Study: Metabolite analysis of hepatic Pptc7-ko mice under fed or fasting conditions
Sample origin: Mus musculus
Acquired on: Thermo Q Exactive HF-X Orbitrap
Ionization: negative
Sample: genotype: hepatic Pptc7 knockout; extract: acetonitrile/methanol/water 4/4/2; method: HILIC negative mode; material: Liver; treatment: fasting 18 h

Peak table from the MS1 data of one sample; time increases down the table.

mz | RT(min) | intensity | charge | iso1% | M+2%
211.0371 | 10.77 | 8.6e5 | - | - | -
133.4699 | 10.77 | 5.8e5 | 3 | 29 | -
72.9920 | 10.77 | 3.1e6 | - | - | -
308.9917 | 10.77 | 1.8e6 | - | - | -
96.9751 | 10.77 | 1.8e6 | - | - | -
232.9386 | 10.77 | 1.8e6 | 1 | 14 | -
154.8758 | 10.77 | 8.8e5 | - | - | -
275.0215 | 10.77 | 7.6e5 | - | - | -
188.1033 | 10.78 | 1.1e6 | - | - | -
384.9565 | 10.78 | 8.0e5 | - | - | -
331.9474 | 10.78 | 7.0e5 | - | - | -
311.9011 | 10.78 | 6.0e5 | - | - | -
235.9532 | 10.79 | 4.8e6 | - | - | -
310.9018 | 10.79 | 3.1e6 | - | - | -
292.8913 | 10.79 | 3.0e6 | - | - | -
208.9340 | 10.79 | 2.9e6 | - | - | -
146.9649 | 10.79 | 2.7e6 | - | - | -
313.9307 | 10.79 | 1.9e6 | - | - | -
370.8685 | 10.79 | 1.7e6 | 1 | 26 | 17
210.9310 | 10.79 | 1.1e6 | - | - | -
217.9913 | 10.79 | 9.3e5 | - | - | -
373.0384 | 10.79 | 8.9e5 | - | - | -
286.9116 | 10.79 | 7.3e5 | - | - | -
132.6372 | 10.79 | 7.1e5 | - | - | -
133.3908 | 10.79 | 6.9e5 | - | - | -
132.9855 | 10.80 | 3.1e6 | - | - | -
133.0428 | 10.80 | 2.3e6 | - | - | -
133.0949 | 10.80 | 6.6e5 | - | - | -
132.9336 | 10.80 | 5.9e5 | - | - | -
231.0982 | 10.81 | 1.5e6 | - | - | -
91.0291 | 10.81 | 1.1e6 | - | - | -
236.9875 | 10.82 | 5.2e6 | - | - | -
84.9501 | 10.82 | 3.8e6 | - | - | -
161.0559 | 10.82 | 3.3e6 | - | - | -
317.1350 | 10.82 | 3.0e6 | 1 | 14 | -
460.5896 | 10.82 | 1.5e6 | 2 | 34 | -
235.9911 | 10.82 | 1.3e6 | - | - | -
426.9124 | 10.82 | 8.2e5 | - | - | -
386.9694 | 10.82 | 7.9e5 | - | - | -
348.9353 | 10.82 | 7.4e5 | - | - | -
272.8830 | 10.83 | 2.8e6 | - | - | -
314.9650 | 10.83 | 2.5e6 | - | - | -
195.9052 | 10.83 | 1.9e6 | - | - | -
75.0269 | 10.83 | 1.6e6 | - | - | -
320.0108 | 10.83 | 1.3e6 | - | - | -
204.9983 | 10.83 | 1.0e6 | - | - | -
180.9898 | 10.83 | 7.3e5 | - | - | -
444.9234 | 10.83 | 7.1e5 | - | - | -
192.9107 | 10.83 | 6.2e5 | - | - | -
300.1085 | 10.83 | 6.2e5 | - | - | -
313.9689 | 10.83 | 6.0e5 | - | - | -
207.9551 | 10.84 | 2.0e6 | - | - | -
146.0118 | 10.84 | 1.7e6 | - | - | -
173.0811 | 10.84 | 1.7e6 | - | - | -
175.0240 | 10.84 | 9.7e5 | - | - | -
113.0346 | 10.84 | 9.3e5 | - | - | -
330.0138 | 10.84 | 9.1e5 | - | - | -
105.0183 | 10.84 | 9.0e5 | - | - | -
574.0585 | 10.84 | 8.1e5 | - | - | -
397.9881 | 10.84 | 8.0e5 | - | - | -
146.0789 | 10.84 | 7.7e5 | - | - | -
603.0034 | 10.84 | 6.3e5 | - | - | -
584.0210 | 10.84 | 6.1e5 | 2 | 46 | -
170.0118 | 10.85 | 3.8e6 | - | - | -
156.0267 | 10.85 | 2.8e6 | - | - | -
643.0249 | 10.85 | 2.5e6 | 1 | 29 | 9
79.9563 | 10.85 | 2.1e6 | - | - | -
247.9897 | 10.85 | 1.5e6 | - | - | -
316.1761 | 10.85 | 1.1e6 | - | - | -
306.1193 | 10.85 | 8.9e5 | - | - | -
278.0879 | 10.85 | 8.7e5 | - | - | -
323.0280 | 10.85 | 7.6e5 | - | - | -
721.0025 | 10.86 | 1.2e6 | 1 | 33 | -
593.0428 | 10.86 | 6.2e5 | - | - | -
168.0269 | 10.87 | 2.8e6 | - | - | -
279.0718 | 10.87 | 1.9e6 | - | - | -
221.0661 | 10.87 | 1.1e6 | - | - | -
315.0808 | 10.87 | 9.7e5 | - | - | -
136.9637 | 10.87 | 9.6e5 | - | - | -
564.1781 | 10.87 | 8.2e5 | - | - | -
335.0648 | 10.88 | 1.5e6 | - | - | -
147.0419 | 10.88 | 1.3e6 | - | - | -
228.0484 | 10.88 | 1.2e6 | - | - | -
245.9708 | 10.88 | 1.2e6 | - | - | -
309.0827 | 10.88 | 1.1e6 | - | - | -
91.0291 | 10.88 | 9.8e5 | - | - | -
183.9700 | 10.88 | 8.2e5 | - | - | -
115.0390 | 10.89 | 2.5e6 | - | - | -
254.9908 | 10.89 | 2.3e6 | - | - | -
613.1398 | 10.89 | 2.0e6 | 1 | 19 | -
485.1013 | 10.89 | 1.1e6 | 1 | 21 | -
159.0289 | 10.89 | 8.6e5 | - | - | -
562.0358 | 10.90 | 1.2e6 | - | - | -
406.0923 | 10.90 | 1.1e6 | - | - | -
624.5654 | 10.90 | 1.1e6 | - | - | -
265.0564 | 10.90 | 1.0e6 | - | - | -
114.0187 | 10.90 | 7.6e5 | - | - | -
836.0676 | 10.90 | 7.5e5 | - | - | -
78.9579 | 10.90 | 6.4e5 | - | - | -
355.0878 | 10.91 | 5.0e6 | 1 | 15 | -
84.9501 | 10.91 | 4.4e6 | - | - | -
662.6034 | 10.91 | 1.9e6 | - | - | -
394.1261 | 10.91 | 1.3e6 | - | - | -
96.9684 | 10.91 | 8.1e5 | - | - | -
79.9562 | 10.92 | 2.6e6 | - | - | -
207.0140 | 10.92 | 9.7e5 | - | - | -
408.0104 | 10.92 | 7.4e5 | - | - | -
254.9814 | 10.92 | 3.7e6 | 1 | 7 | -
209.0297 | 10.92 | 1.5e6 | - | - | -
267.0656 | 10.92 | 1.5e6 | - | - | -
231.0871 | 10.92 | 1.2e6 | - | - | -
222.0437 | 10.92 | 8.4e5 | - | - | -
380.1015 | 10.92 | 7.7e5 | - | - | -
661.0734 | 10.92 | 7.5e5 | - | - | -
653.1398 | 10.92 | 7.1e5 | - | - | -
330.0329 | 10.92 | 6.8e5 | - | - | -
350.0914 | 10.93 | 3.0e6 | - | - | -
344.4786 | 10.94 | 1.1e6 | - | - | -
343.1013 | 10.94 | 6.4e5 | - | - | -
345.7191 | 10.95 | 2.4e6 | - | - | -
346.3986 | 10.95 | 1.8e6 | - | - | -
211.0007 | 10.95 | 1.2e6 | - | - | -
78.9579 | 10.96 | 5.1e6 | - | - | -
715.1007 | 10.96 | 2.8e6 | 1 | 24 | -
753.0858 | 10.96 | 2.4e6 | 1 | 31 | -
258.0380 | 10.96 | 1.9e6 | - | - | -
450.0286 | 10.96 | 1.9e6 | - | - | -
96.9684 | 10.96 | 1.6e6 | - | - | -
349.0429 | 10.96 | 1.6e6 | - | - | -
368.0375 | 10.96 | 1.6e6 | - | - | -
372.0513 | 10.96 | 9.9e5 | - | - | -
409.0512 | 10.96 | 7.8e5 | - | - | -
342.7875 | 10.96 | 6.7e5 | - | - | -
134.0461 | 10.97 | 3.7e6 | - | - | -
346.4819 | 10.97 | 3.6e6 | - | - | -
343.0209 | 10.97 | 1.8e6 | - | - | -
352.0707 | 10.97 | 1.1e6 | - | - | -
145.0497 | 10.97 | 9.2e5 | - | - | -
554.1363 | 10.98 | 3.1e6 | 1 | 23 | -
480.0770 | 10.98 | 8.6e5 | - | - | -
267.0541 | 10.98 | 6.0e5 | - | - | -
445.9807 | 10.99 | 4.4e6 | 1 | 20 | -
287.1359 | 10.99 | 3.8e6 | 1 | 11 | -
621.0377 | 10.99 | 3.8e6 | 1 | 26 | -
175.0352 | 10.99 | 2.4e6 | - | - | -
310.0147 | 10.99 | 2.2e6 | - | - | -
758.1286 | 10.99 | 1.4e6 | - | - | -
91.0291 | 10.99 | 1.2e6 | - | - | -
687.0504 | 10.99 | 9.8e5 | - | - | -
341.0908 | 10.99 | 9.5e5 | - | - | -
402.9943 | 10.99 | 9.1e5 | - | - | -
243.1459 | 10.99 | 7.6e5 | - | - | -
321.1297 | 10.99 | 7.4e5 | - | - | -
120.9703 | 10.99 | 5.2e6 | - | - | -
88.0393 | 10.99 | 4.9e6 | - | - | -
520.0210 | 10.99 | 2.7e6 | 1 | 22 | -
306.0653 | 10.99 | 1.6e6 | - | - | -
419.0130 | 10.99 | 1.3e6 | 2 | 36 | -
597.9988 | 10.99 | 1.3e6 | - | - | -
393.0718 | 10.99 | 1.2e6 | - | - | -
111.9461 | 10.99 | 1.1e6 | - | - | -
215.1143 | 10.99 | 1.0e6 | - | - | -
217.0712 | 10.99 | 8.3e5 | - | - | -
112.9845 | 10.99 | 6.9e5 | - | - | -
528.0073 | 10.99 | 6.9e5 | - | - | -
396.9976 | 10.99 | 6.3e5 | - | - | -
173.0559 | 11.00 | 2.0e6 | - | - | -
71.0127 | 11.00 | 1.8e6 | - | - | -
579.9877 | 11.00 | 1.3e6 | 1 | 37 | -
235.9532 | 11.02 | 4.6e6 | - | - | -
208.9340 | 11.02 | 3.0e6 | - | - | -
135.0174 | 11.02 | 2.0e6 | - | - | -
133.1114 | 11.02 | 1.4e6 | - | - | -
210.9310 | 11.02 | 1.2e6 | - | - | -
72.9920 | 11.02 | 1.1e6 | - | - | -
313.9308 | 11.02 | 1.0e6 | - | - | -
133.0409 | 11.02 | 1.0e6 | - | - | -
313.1151 | 11.02 | 7.9e5 | - | - | -
430.8352 | 11.02 | 7.1e5 | - | - | -
449.0651 | 11.02 | 5.9e6 | 1 | 16 | -
272.8830 | 11.02 | 5.8e6 | - | - | -
236.9875 | 11.02 | 5.2e6 | - | - | -
116.9275 | 11.02 | 5.0e6 | - | - | -
370.8683 | 11.02 | 4.1e6 | 1 | 23 | 18
183.0056 | 11.02 | 4.1e6 | 1 | 5 | -
336.8982 | 11.02 | 3.8e6 | 1 | 24 | -
134.8936 | 11.02 | 2.0e6 | - | - | -
343.0907 | 11.02 | 1.9e6 | 1 | 11 | -
132.9138 | 11.02 | 1.8e6 | - | - | -
312.8983 | 11.02 | 1.5e6 | 1 | 12 | -
264.1087 | 11.02 | 1.3e6 | - | - | -
467.0905 | 11.02 | 1.2e6 | 1 | 26 | -
226.5178 | 11.02 | 1.2e6 | - | - | -
273.8828 | 11.02 | 1.2e6 | - | - | -
318.1192 | 11.02 | 1.1e6 | - | - | -
314.9651 | 11.02 | 1.0e6 | - | - | -
324.0931 | 11.02 | 9.0e5 | - | - | -
174.0512 | 11.02 | 8.8e5 | - | - | -
322.0597 | 11.02 | 8.1e5 | - | - | -
446.5738 | 11.02 | 8.0e5 | - | - | -
